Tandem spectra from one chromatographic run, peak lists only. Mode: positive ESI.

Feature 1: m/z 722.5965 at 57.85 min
{"ms2": [[598.7822, 100], [678.6522, 74], [599.5911, 65], [625.9011, 64], [677.8314, 45], [495.8729, 40], [581.5902, 34], [403.1131, 34], [716.5554, 33], [575.6908, 32], [184.1062, 23]]}

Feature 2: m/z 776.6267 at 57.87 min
{"ms2": [[184.0730, 100], [185.0767, 29], [186.0775, 25], [164.0079, 6], [187.0811, 6], [120.9660, 4], [733.5098, 4]]}

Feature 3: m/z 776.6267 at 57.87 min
{"ms2": [[591.6619, 100], [733.5333, 60], [635.8033, 25], [392.3453, 24], [184.0489, 23], [186.0586, 16], [385.3263, 13], [185.1110, 12], [758.5184, 10], [327.2092, 5], [390.2602, 5]]}

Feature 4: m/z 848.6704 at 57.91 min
{"ms2": [[184.0297, 100], [789.6819, 11], [707.7424, 10], [830.8718, 5], [536.8242, 5]]}

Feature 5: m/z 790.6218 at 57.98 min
{"ms2": [[184.0002, 100], [184.9866, 36], [185.9924, 15], [605.5656, 5]]}

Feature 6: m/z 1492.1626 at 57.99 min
{"ms2": [[746.6519, 100], [772.7488, 28], [720.7145, 24], [760.7233, 16], [605.5898, 13], [747.7827, 11], [929.7686, 11], [745.7595, 7], [1433.2454, 5], [734.7355, 5], [786.6719, 4]]}

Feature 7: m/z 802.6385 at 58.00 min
{"ms2": [[759.6862, 100], [679.6573, 46], [184.1500, 40], [704.7220, 34], [784.6858, 24], [520.9963, 23], [443.2414, 16], [758.7417, 15], [604.9950, 15], [461.2015, 13], [186.1005, 10], [490.2113, 9], [198.1284, 9], [705.4115, 8], [743.3831, 6], [605.8807, 5]]}

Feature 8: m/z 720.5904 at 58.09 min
{"ms2": [[184.0051, 100], [597.6322, 10], [401.2615, 10], [302.9864, 5], [184.9993, 4]]}

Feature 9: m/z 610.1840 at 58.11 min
{"ms2": [[355.0697, 100], [285.0092, 43], [221.0841, 34], [299.0613, 24], [149.0448, 22], [281.0507, 17], [239.0947, 16], [400.9839, 14], [415.0365, 9], [418.9946, 9], [344.9763, 6], [167.0552, 6], [283.2632, 4]]}

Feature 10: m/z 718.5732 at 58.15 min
{"ms2": [[184.0213, 100], [699.7140, 18], [265.1827, 8], [691.2201, 7], [632.6774, 7], [321.3928, 6], [480.4663, 5], [700.5989, 5], [653.8287, 4]]}

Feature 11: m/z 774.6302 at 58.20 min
{"ms2": [[184.1211, 100], [185.0346, 24], [186.0805, 13], [731.5831, 8]]}

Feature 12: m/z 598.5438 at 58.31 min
{"ms2": [[264.2684, 100], [250.2522, 32], [184.0728, 22], [580.5675, 17], [542.3179, 7], [133.0867, 7], [580.0665, 7], [455.6736, 7], [336.3977, 6], [465.7192, 6], [550.1837, 6], [318.0255, 6], [303.8502, 6], [143.9331, 5]]}

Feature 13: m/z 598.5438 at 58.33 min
{"ms2": [[159.1164, 100], [554.6227, 97], [543.7831, 79], [513.6677, 68], [442.3701, 32], [543.1345, 19]]}

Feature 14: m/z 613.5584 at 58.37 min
{"ms2": [[265.2404, 100], [596.7131, 10], [220.1898, 9], [521.6733, 9], [332.3936, 7], [405.3235, 7], [390.2854, 6], [345.3333, 6], [263.2258, 5], [571.5632, 5]]}

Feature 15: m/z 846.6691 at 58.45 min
{"ms2": [[787.7125, 100], [705.7400, 71], [803.7114, 44], [184.0872, 40], [786.8138, 39], [723.9109, 31], [682.8148, 18], [829.8695, 13], [492.4603, 13], [773.9316, 9], [748.7113, 9], [612.5553, 7], [250.8553, 6], [664.5405, 6], [722.8235, 6], [490.5405, 5], [661.6086, 5]]}

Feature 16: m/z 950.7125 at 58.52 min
{"ms2": [[932.9980, 100], [827.7249, 84], [891.8635, 51], [768.7220, 48], [873.4437, 38], [787.7194, 29], [863.7521, 29], [492.4651, 19], [666.6111, 18], [672.5183, 18], [687.6471, 18], [931.7990, 17], [677.6123, 15], [789.9487, 15], [635.7450, 15], [890.7428, 13], [686.4299, 12], [710.4858, 10]]}

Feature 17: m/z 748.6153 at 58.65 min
{"ms2": [[184.0279, 100], [607.6201, 54], [185.0095, 28], [186.0401, 10], [606.6210, 8], [563.5817, 7]]}

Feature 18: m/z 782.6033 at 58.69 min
{"ms2": [[602.6039, 100], [620.6479, 45], [604.6652, 11], [590.6169, 5], [264.2675, 4]]}

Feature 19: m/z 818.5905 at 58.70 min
{"ms2": [[759.6331, 100], [695.5110, 9], [720.6921, 8], [775.5038, 8], [677.6656, 7], [371.2391, 6], [184.0342, 6]]}

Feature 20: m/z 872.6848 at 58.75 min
{"ms2": [[813.6152, 100], [687.7217, 46], [731.7860, 29], [464.4359, 27], [184.0306, 25], [855.0952, 24], [490.4391, 23], [812.7064, 16], [686.6449, 11], [785.3916, 10], [488.5257, 9], [685.8593, 9], [814.6984, 9], [588.0445, 9], [804.3074, 9], [476.1038, 8], [855.8911, 8], [811.2701, 8]]}

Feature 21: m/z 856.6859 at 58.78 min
{"ms2": [[838.8562, 100], [184.0374, 82], [797.7399, 81], [722.8102, 48], [464.2902, 40], [548.4413, 37], [673.7329, 37], [519.7914, 36], [670.5090, 33], [542.1638, 33], [798.7487, 30], [676.5565, 28], [758.6730, 28], [478.4329, 27], [572.4663, 27], [509.5459, 27], [496.3729, 26], [710.1692, 23]]}

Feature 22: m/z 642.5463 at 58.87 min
{"ms2": [[624.7817, 100], [580.2981, 32], [599.3875, 31], [360.4275, 28], [625.6832, 26], [606.8289, 26], [547.3631, 24], [283.2755, 21], [355.1801, 19], [610.6772, 18], [284.2394, 18], [544.6318, 17], [568.7476, 15], [582.1534, 12], [353.2153, 11], [259.7730, 10], [343.2773, 8], [585.6300, 7]]}

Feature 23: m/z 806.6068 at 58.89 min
{"ms2": [[747.6558, 100], [806.6161, 53], [418.4167, 50], [708.7188, 49], [628.8091, 30], [623.5243, 28], [666.2128, 23], [644.6736, 16], [261.1216, 16], [626.6528, 12], [369.3225, 12], [315.3667, 11], [678.6576, 5], [683.3826, 5], [788.6439, 5], [390.2845, 5], [420.4637, 4]]}

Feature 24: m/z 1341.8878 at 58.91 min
{"ms2": [[1324.0165, 100], [999.4478, 14], [768.9528, 14], [1139.1500, 13], [823.5566, 12], [616.0204, 11], [1316.3047, 10], [850.7269, 10], [530.0088, 10], [633.8486, 9], [936.5348, 9], [1061.3389, 9], [1038.0692, 9], [1324.8260, 8], [1181.1204, 8], [1321.9659, 8], [1120.9980, 8], [655.6311, 7]]}

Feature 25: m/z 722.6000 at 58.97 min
{"ms2": [[184.0730, 100], [185.0767, 25], [186.0774, 11]]}

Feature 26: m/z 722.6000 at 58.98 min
{"ms2": [[184.0647, 100], [678.5530, 65], [679.5759, 45], [599.3490, 34], [677.6852, 33], [402.1306, 26], [704.6882, 26], [401.4026, 24], [185.1319, 22], [539.4991, 22], [383.2631, 18], [576.6658, 18], [577.5999, 17], [458.2625, 17], [387.2531, 16], [327.2597, 16], [384.4348, 13], [294.3242, 13]]}

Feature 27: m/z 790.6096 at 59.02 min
{"ms2": [[184.0191, 100], [605.5944, 55], [184.9935, 38], [186.0535, 8], [747.7408, 5]]}

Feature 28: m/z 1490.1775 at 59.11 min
{"ms2": [[746.6591, 100], [744.6388, 56], [760.6808, 54], [772.7307, 51], [619.7322, 45], [718.6683, 27], [730.7463, 22], [720.6613, 17], [770.7384, 14], [758.7687, 11], [1431.1804, 10], [1011.0920, 8], [743.7939, 7], [732.6742, 7], [692.7220, 7], [784.7614, 7], [983.0490, 6], [745.5663, 6]]}

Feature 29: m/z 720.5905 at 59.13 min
{"ms2": [[184.0263, 100], [677.5782, 6], [482.2567, 5]]}

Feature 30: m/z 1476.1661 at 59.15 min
{"ms2": [[606.6173, 100], [605.6921, 92], [746.6250, 84], [747.6494, 69], [731.6010, 42], [392.2120, 22], [730.6769, 19], [603.7169, 14], [772.7134, 10], [589.7089, 9], [758.8986, 8], [1476.1573, 8], [968.7820, 8], [970.0599, 8], [773.8746, 7], [713.6556, 7], [997.0402, 6], [704.6268, 6]]}

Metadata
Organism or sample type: Homo sapiens
Instrument: LTQ Orbitrap Velos
This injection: treatment: mock infection; time: 12 h; strain: Calu-3; material: cultured lung cells, lipid extract; extract: MPLEx chloroform/methanol, organic phase (lipids); method: lipidomics LC-MS/MS, positive mode, C18 column, LTQ Orbitrap Velos
Study: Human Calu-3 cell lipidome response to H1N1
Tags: omics, lipidomics, H7N9
